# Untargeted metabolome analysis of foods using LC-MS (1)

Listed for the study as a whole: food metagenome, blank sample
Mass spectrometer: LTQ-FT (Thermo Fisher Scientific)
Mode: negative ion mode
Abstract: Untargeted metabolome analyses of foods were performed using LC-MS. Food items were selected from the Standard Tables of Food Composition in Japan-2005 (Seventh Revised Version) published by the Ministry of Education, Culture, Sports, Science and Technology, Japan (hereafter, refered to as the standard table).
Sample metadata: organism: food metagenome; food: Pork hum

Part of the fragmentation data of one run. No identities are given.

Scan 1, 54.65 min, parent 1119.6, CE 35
[
580.5 : 596
642.3 : 518
937.2 : 446
945.5 : 751
963.1 : 624
975.8 : 422
980.6 : 493
1043.2 : 370
1044.5 : 458
1051.5 : 9999
1080.6 : 2154
1082.5 : 933
1084.9 : 1077
1102.1 : 814
1102.7 : 877
]

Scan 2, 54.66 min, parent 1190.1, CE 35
[
719.5 : 403
749.4 : 553
763.6 : 557
767.5 : 454
863.4 : 303
871.6 : 376
881.6 : 989
925.4 : 1747
926.3 : 348
949.5 : 526
967.5 : 2773
968.6 : 671
1009.4 : 1193
1025.5 : 1459
1043.5 : 2403
1044.7 : 500
1061.6 : 585
1129.6 : 7172
1130.6 : 1268
1147.6 : 9999
1148.6 : 2040
]

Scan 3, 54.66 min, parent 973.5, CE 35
[
392.4 : 530
403.4 : 481
469.7 : 332
471.6 : 335
483.4 : 410
489.5 : 2041
513.5 : 856
541.7 : 644
555.4 : 420
556.5 : 1154
557.5 : 1498
585.4 : 895
602.5 : 477
629.3 : 363
645.7 : 1455
646.5 : 880
647.6 : 4621
704.4 : 503
739.1 : 627
765.5 : 1505
793.6 : 456
827.2 : 608
901.8 : 670
909.9 : 559
910.7 : 2544
911.6 : 9999
913.0 : 789
914.1 : 413
928.9 : 702
929.5 : 760
955.4 : 8529
]

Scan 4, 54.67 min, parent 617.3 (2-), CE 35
[
573.3 : 886
574.0 : 569
594.2 : 9999
594.9 : 6225
1129.5 : 632
1130.6 : 417
]

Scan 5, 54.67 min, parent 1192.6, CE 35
[
720.2 : 408
721.7 : 537
765.5 : 868
769.5 : 427
865.3 : 665
873.6 : 490
882.6 : 526
883.5 : 1134
909.6 : 625
925.3 : 413
926.5 : 909
927.5 : 1609
928.6 : 593
968.6 : 934
969.5 : 3122
970.6 : 476
1009.5 : 583
1010.8 : 816
1011.5 : 2326
1012.4 : 506
1027.4 : 2140
1028.6 : 559
1044.5 : 930
1045.5 : 3457
1046.5 : 723
1063.5 : 709
1087.6 : 400
1130.6 : 934
1131.6 : 9018
1132.5 : 2077
1148.8 : 1710
1149.6 : 9999
1150.5 : 4035
1165.3 : 458
1173.8 : 3637
1174.8 : 418
]

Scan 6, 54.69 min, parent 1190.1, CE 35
[
587.6 : 528
631.3 : 309
719.5 : 806
749.5 : 594
763.5 : 507
871.5 : 312
881.6 : 1368
907.5 : 405
923.3 : 529
925.4 : 1368
926.6 : 614
949.5 : 640
967.4 : 3340
968.8 : 369
1009.5 : 1452
1025.6 : 1279
1043.5 : 2671
1044.5 : 465
1085.5 : 413
1087.6 : 378
1129.5 : 7177
1130.5 : 1654
1147.5 : 9999
1148.5 : 2619
]

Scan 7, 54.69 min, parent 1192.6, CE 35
[
607.6 : 411
720.4 : 543
721.5 : 464
763.6 : 416
764.5 : 492
765.5 : 491
882.5 : 481
883.5 : 1577
884.6 : 489
901.5 : 396
909.5 : 667
926.6 : 1057
927.5 : 1391
951.6 : 588
967.4 : 410
968.4 : 726
969.5 : 3198
970.6 : 719
1010.7 : 864
1011.6 : 1382
1026.6 : 618
1027.6 : 1240
1028.8 : 406
1044.9 : 809
1045.5 : 1717
1046.7 : 836
1129.5 : 667
1130.5 : 1216
1131.5 : 8271
1132.6 : 2276
1147.8 : 444
1148.8 : 1507
1149.6 : 9999
1150.6 : 4155
1164.9 : 649
1173.7 : 3054
]

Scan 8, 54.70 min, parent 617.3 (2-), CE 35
[
594.4 : 9999
]

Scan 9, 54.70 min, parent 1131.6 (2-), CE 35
[
1073.5 : 9721
1189.5 : 9999
]

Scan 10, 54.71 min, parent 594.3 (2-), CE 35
[
525.4 : 696
534.4 : 911
543.4 : 1161
564.2 : 1355
573.3 : 9999
811.5 : 312
1069.5 : 847
1129.5 : 1733
]

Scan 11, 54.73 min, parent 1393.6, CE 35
[
749.4 : 485
763.5 : 394
781.5 : 515
791.6 : 554
817.5 : 1142
833.6 : 365
835.4 : 477
876.8 : 660
877.5 : 1418
881.5 : 889
907.4 : 438
949.5 : 597
967.6 : 1561
991.1 : 741
991.7 : 709
1009.6 : 1024
1025.5 : 2191
1033.5 : 850
1043.4 : 1297
1085.5 : 439
1169.4 : 2104
1187.4 : 8139
1204.8 : 761
1205.7 : 8046
1228.6 : 469
1229.5 : 2824
1231.5 : 1070
1246.8 : 962
1247.6 : 9716
1265.7 : 562
1289.4 : 4301
1333.5 : 9584
1351.0 : 4355
1351.7 : 9999
1374.5 : 433
1375.6 : 3281
]

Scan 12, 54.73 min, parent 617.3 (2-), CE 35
[
573.4 : 482
594.4 : 9999
1129.6 : 439
]

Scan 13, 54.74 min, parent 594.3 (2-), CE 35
[
525.4 : 712
534.4 : 742
543.4 : 1078
564.3 : 1291
573.3 : 9999
1069.6 : 867
1129.6 : 1802
]

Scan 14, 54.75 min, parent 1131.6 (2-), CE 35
[
1073.5 : 9999
1189.5 : 9682
]

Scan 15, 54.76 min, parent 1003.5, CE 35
[
587.6 : 5595
617.2 : 7201
629.7 : 3078
661.7 : 7924
857.4 : 9872
869.2 : 3520
892.5 : 2944
901.1 : 3100
905.8 : 6957
916.3 : 2141
917.7 : 9999
923.7 : 6806
941.9 : 4206
943.6 : 9023
944.5 : 6025
959.4 : 5190
961.9 : 9706
965.5 : 7240
967.6 : 6098
973.5 : 2822
981.2 : 3169
985.2 : 2651
986.6 : 3862
]

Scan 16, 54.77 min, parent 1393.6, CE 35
[
673.7 : 325
739.5 : 334
809.6 : 328
817.5 : 470
835.5 : 475
877.5 : 1334
881.5 : 470
949.5 : 308
967.5 : 1149
991.4 : 830
1009.4 : 687
1025.5 : 1222
1033.3 : 403
1043.6 : 925
1051.6 : 518
1169.6 : 1416
1187.1 : 485
1187.7 : 5244
1205.5 : 6450
1229.0 : 553
1229.8 : 1038
1231.5 : 808
1247.6 : 5761
1289.6 : 2741
1315.4 : 343
1333.5 : 5317
1350.6 : 469
1351.6 : 9999
1375.4 : 2268
]

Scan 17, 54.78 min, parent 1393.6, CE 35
[
673.6 : 583
791.7 : 455
809.6 : 532
835.4 : 580
877.4 : 2230
878.5 : 520
967.3 : 1301
991.4 : 813
1009.5 : 691
1010.6 : 659
1025.5 : 1113
1026.6 : 1313
1033.0 : 484
1043.6 : 897
1051.6 : 668
1169.6 : 1251
1170.8 : 478
1187.5 : 4787
1188.6 : 2981
1205.6 : 4267
1206.7 : 3484
1229.5 : 1728
1230.5 : 1254
1231.6 : 734
1232.8 : 441
1247.5 : 8793
1248.5 : 3906
1289.5 : 3147
1290.5 : 1734
1291.7 : 484
1333.6 : 5341
1334.6 : 4084
1351.6 : 9999
1352.7 : 6186
1375.5 : 2629
1376.5 : 1418
]

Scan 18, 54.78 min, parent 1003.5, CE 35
[
599.9 : 4443
617.6 : 1721
635.7 : 1064
661.8 : 3127
677.6 : 6547
816.9 : 9999
841.6 : 489
845.6 : 1428
848.4 : 1323
855.7 : 4165
856.5 : 646
874.5 : 905
881.4 : 594
900.7 : 6069
905.6 : 593
917.6 : 7748
923.4 : 854
927.3 : 2307
927.9 : 487
943.4 : 4836
944.6 : 9916
957.2 : 1710
959.7 : 6445
971.8 : 5659
981.2 : 3501
988.6 : 3435
]

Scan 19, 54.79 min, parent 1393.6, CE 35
[
792.4 : 733
877.4 : 1092
878.4 : 1318
968.7 : 1159
1010.6 : 546
1026.7 : 1026
1034.4 : 1091
1044.6 : 556
1051.7 : 939
1152.5 : 738
1170.0 : 1310
1170.8 : 1194
1188.0 : 1377
1188.7 : 4377
1189.5 : 998
1205.6 : 1045
1206.7 : 5688
1207.7 : 1455
1230.5 : 2702
1231.5 : 594
1232.6 : 1059
1247.8 : 1537
1248.5 : 6664
1249.7 : 2042
1289.6 : 550
1290.6 : 2357
1291.6 : 546
1292.6 : 675
1333.9 : 1147
1334.6 : 5576
1335.7 : 2539
1351.8 : 999
1352.7 : 9999
1353.7 : 3064
1376.6 : 2624
1377.4 : 803
]

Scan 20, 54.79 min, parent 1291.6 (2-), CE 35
[
1085.5 : 386
1127.5 : 625
1189.6 : 9999
1190.6 : 911
1231.4 : 1008
1351.5 : 2322
1393.6 : 8837
1394.6 : 526
1999.9 : 2763
]

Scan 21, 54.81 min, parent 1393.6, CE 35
[
673.4 : 320
781.5 : 419
791.5 : 560
817.4 : 551
877.5 : 1232
881.4 : 334
919.4 : 384
923.4 : 345
967.6 : 684
991.4 : 682
1009.7 : 438
1025.7 : 929
1033.3 : 363
1043.5 : 883
1051.7 : 379
1085.6 : 345
1169.5 : 1234
1187.6 : 4043
1189.4 : 534
1205.6 : 5248
1223.5 : 300
1229.6 : 1379
1231.7 : 612
1247.6 : 6977
1289.6 : 2905
1315.3 : 364
1333.5 : 5683
1351.6 : 9999
1375.5 : 1775
]

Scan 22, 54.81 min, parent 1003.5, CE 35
[
457.8 : 1093
588.2 : 1599
605.8 : 1570
655.6 : 5336
774.0 : 2917
797.5 : 2558
801.6 : 1993
803.6 : 2695
805.8 : 2876
841.5 : 2193
873.3 : 982
888.4 : 1616
900.5 : 2602
922.4 : 4836
957.8 : 3496
965.4 : 9999
983.5 : 908
985.7 : 7607
]

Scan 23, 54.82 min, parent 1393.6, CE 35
[
781.6 : 440
791.5 : 643
817.5 : 782
835.7 : 575
877.5 : 1915
878.5 : 420
881.4 : 730
919.5 : 559
967.6 : 1100
991.3 : 615
1009.7 : 523
1025.5 : 653
1033.4 : 719
1043.5 : 627
1051.6 : 1030
1085.3 : 727
1169.5 : 1531
1170.6 : 499
1187.6 : 4816
1188.6 : 1709
1205.6 : 5092
1206.6 : 1853
1229.5 : 2719
1230.5 : 540
1231.7 : 589
1247.5 : 5883
1248.6 : 2262
1289.5 : 3061
1290.5 : 1871
1331.6 : 395
1333.5 : 5751
1334.5 : 1313
1351.6 : 9999
1352.6 : 5673
1375.4 : 2106
1376.4 : 894
]

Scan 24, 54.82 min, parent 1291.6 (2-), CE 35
[
1085.4 : 477
1127.4 : 833
1189.6 : 9999
1190.6 : 958
1231.5 : 1013
1351.6 : 2319
1352.4 : 571
1393.5 : 8686
1394.7 : 895
]

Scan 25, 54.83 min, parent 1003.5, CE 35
[
412.3 : 346
536.6 : 754
550.5 : 1143
662.5 : 3244
778.7 : 1765
849.2 : 1420
859.2 : 3281
868.6 : 4047
903.3 : 9999
926.4 : 1161
944.6 : 4480
945.6 : 1645
960.3 : 4033
964.5 : 1877
981.8 : 550
982.6 : 3237
986.9 : 4260
989.4 : 2773
]

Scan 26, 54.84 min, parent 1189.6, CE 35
[
587.4 : 360
605.3 : 507
719.4 : 668
749.4 : 607
763.4 : 473
835.4 : 310
863.4 : 386
871.5 : 410
881.5 : 1260
891.4 : 365
907.5 : 351
923.5 : 564
925.6 : 1437
967.6 : 2859
985.6 : 316
1009.6 : 1647
1025.5 : 1316
1043.5 : 2561
1061.6 : 387
1129.1 : 1288
1129.7 : 5239
1147.6 : 9999
]

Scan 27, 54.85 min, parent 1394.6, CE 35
[
781.6 : 538
817.6 : 421
835.7 : 596
859.5 : 423
877.4 : 1891
878.4 : 798
923.7 : 591
925.5 : 527
949.4 : 676
967.4 : 823
1009.6 : 679
1025.5 : 811
1026.4 : 513
1033.2 : 432
1043.6 : 438
1051.5 : 1077
1169.6 : 886
1187.5 : 3940
1188.6 : 2741
1205.5 : 3977
1206.5 : 2837
1229.6 : 1788
1230.6 : 420
1231.6 : 1108
1247.5 : 6220
1248.5 : 3567
1289.6 : 2788
1290.5 : 2184
1291.6 : 523
1331.4 : 618
1333.6 : 4484
1334.6 : 2893
1351.6 : 9999
1352.6 : 5390
1375.5 : 2025
1376.5 : 1226
]

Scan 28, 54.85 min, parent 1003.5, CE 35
[
442.3 : 870
571.4 : 616
662.4 : 1555
713.6 : 933
782.3 : 2876
848.6 : 2373
849.7 : 1771
863.4 : 424
944.5 : 3513
945.6 : 2866
960.4 : 1300
966.6 : 935
968.7 : 4641
972.6 : 735
980.2 : 1606
985.8 : 1933
989.6 : 9999
]

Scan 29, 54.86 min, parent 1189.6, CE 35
[
587.7 : 398
605.5 : 382
631.6 : 615
719.5 : 488
720.5 : 377
749.5 : 793
763.4 : 1138
764.4 : 409
809.5 : 446
845.6 : 443
863.5 : 709
864.5 : 554
871.8 : 423
872.7 : 441
881.5 : 2047
882.6 : 606
907.4 : 961
923.3 : 546
925.5 : 1949
926.4 : 1214
949.6 : 745
967.5 : 4328
968.6 : 2373
1009.4 : 2846
1010.5 : 1293
1025.7 : 2032
1026.5 : 576
1028.8 : 613
1043.4 : 4018
1044.6 : 1378
1061.9 : 885
1085.6 : 448
1129.6 : 8368
1130.7 : 3979
1147.6 : 9999
1148.6 : 6118
]

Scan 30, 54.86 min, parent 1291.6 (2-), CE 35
[
1085.5 : 553
1127.4 : 811
1189.5 : 9999
1190.6 : 909
1231.5 : 810
1351.5 : 2381
1352.6 : 393
1393.6 : 8739
1394.6 : 867
1996.4 : 392
]

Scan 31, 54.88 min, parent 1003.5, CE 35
[
436.2 : 394
514.7 : 1986
572.5 : 1377
601.2 : 1304
644.1 : 3359
662.7 : 954
680.8 : 1816
821.8 : 772
848.7 : 426
853.9 : 1444
872.4 : 1349
892.0 : 870
906.5 : 598
916.7 : 1283
924.4 : 975
944.3 : 392
945.6 : 768
955.4 : 9999
957.8 : 1859
959.9 : 2661
968.4 : 1404
972.3 : 1666
982.7 : 2406
]

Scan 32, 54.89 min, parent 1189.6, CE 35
[
473.5 : 357
587.5 : 589
605.6 : 335
719.5 : 621
749.5 : 444
763.4 : 811
863.4 : 759
881.5 : 1365
899.6 : 442
907.4 : 430
925.5 : 2427
949.5 : 526
967.5 : 3003
985.7 : 355
1009.5 : 1943
1025.6 : 1741
1027.7 : 449
1043.5 : 2517
1061.7 : 592
1085.6 : 419
1129.6 : 7441
1147.6 : 9999
]

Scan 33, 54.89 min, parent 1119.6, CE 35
[
394.5 : 353
551.4 : 826
745.6 : 547
759.5 : 3769
861.4 : 1165
895.7 : 1914
939.9 : 1099
947.6 : 1705
970.4 : 2656
974.2 : 763
974.8 : 331
975.4 : 3486
1028.9 : 1653
1043.5 : 1136
1055.3 : 630
1059.5 : 906
1078.2 : 801
1097.1 : 1960
1101.6 : 9999
]

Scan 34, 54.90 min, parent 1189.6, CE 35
[
473.6 : 315
552.8 : 328
587.4 : 486
605.5 : 798
719.4 : 389
720.5 : 720
749.7 : 635
763.6 : 643
871.6 : 1051
881.5 : 1451
882.6 : 440
899.4 : 435
907.4 : 992
924.4 : 515
925.5 : 1395
967.5 : 4289
968.8 : 575
985.5 : 311
986.6 : 808
1009.5 : 1996
1010.5 : 978
1025.5 : 986
1026.6 : 737
1027.6 : 536
1028.6 : 317
1043.6 : 3745
1044.5 : 1507
1061.6 : 620
1129.5 : 7548
1130.5 : 3369
1147.5 : 9999
1148.6 : 5805
]

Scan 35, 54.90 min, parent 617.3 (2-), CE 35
[
237.3 : 403
238.4 : 677
269.1 : 2783
306.0 : 7182
307.0 : 1813
415.1 : 762
436.4 : 2519
439.2 : 472
465.1 : 343
471.2 : 790
487.6 : 1561
499.4 : 521
509.8 : 432
513.0 : 605
526.2 : 947
527.0 : 645
529.9 : 773
534.6 : 1009
539.2 : 867
544.3 : 1277
555.0 : 611
555.7 : 1576
556.4 : 378
557.4 : 2517
570.6 : 307
572.0 : 1604
573.4 : 1726
581.2 : 496
585.8 : 977
594.2 : 9999
598.4 : 953
599.1 : 1618
775.2 : 863
1104.8 : 1283
1189.5 : 1119
1199.7 : 429
]

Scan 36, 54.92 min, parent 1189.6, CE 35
[
605.4 : 505
631.5 : 318
719.5 : 446
749.6 : 692
763.4 : 822
767.8 : 502
835.5 : 364
845.4 : 585
863.5 : 565
871.5 : 547
881.6 : 1394
899.7 : 303
907.5 : 612
923.4 : 363
925.4 : 2102
949.4 : 533
967.5 : 3530
985.3 : 310
989.5 : 323
1009.5 : 3005
1025.6 : 2018
1043.5 : 2663
1061.6 : 1225
1129.6 : 8857
1147.6 : 9999
]

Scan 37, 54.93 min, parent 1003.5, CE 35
[
521.3 : 498
535.3 : 1233
551.5 : 9999
602.8 : 941
664.0 : 1199
819.6 : 1650
848.0 : 3413
874.5 : 1057
925.5 : 2252
930.3 : 422
939.6 : 624
943.2 : 469
945.2 : 325
946.5 : 923
961.8 : 773
969.6 : 3672
983.7 : 608
987.5 : 633
990.5 : 1965
]

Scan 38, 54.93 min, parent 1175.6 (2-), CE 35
[
957.6 : 9936
1013.1 : 958
1046.7 : 309
1118.6 : 448
1131.6 : 339
1154.4 : 356
1157.4 : 650
1393.5 : 9999
]

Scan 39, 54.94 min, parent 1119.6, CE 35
[
573.6 : 1578
715.6 : 2712
780.4 : 3806
795.4 : 1355
803.5 : 3171
871.5 : 1947
926.5 : 4638
939.4 : 1953
957.4 : 1122
974.4 : 8232
986.7 : 5615
1017.9 : 1402
1059.2 : 3459
1075.1 : 9604
1100.5 : 2610
1101.5 : 9999
]

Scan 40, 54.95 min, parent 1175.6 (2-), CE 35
[
1011.4 : 665
1012.7 : 1343
1013.6 : 922
1919.9 : 315
1991.7 : 9999
]
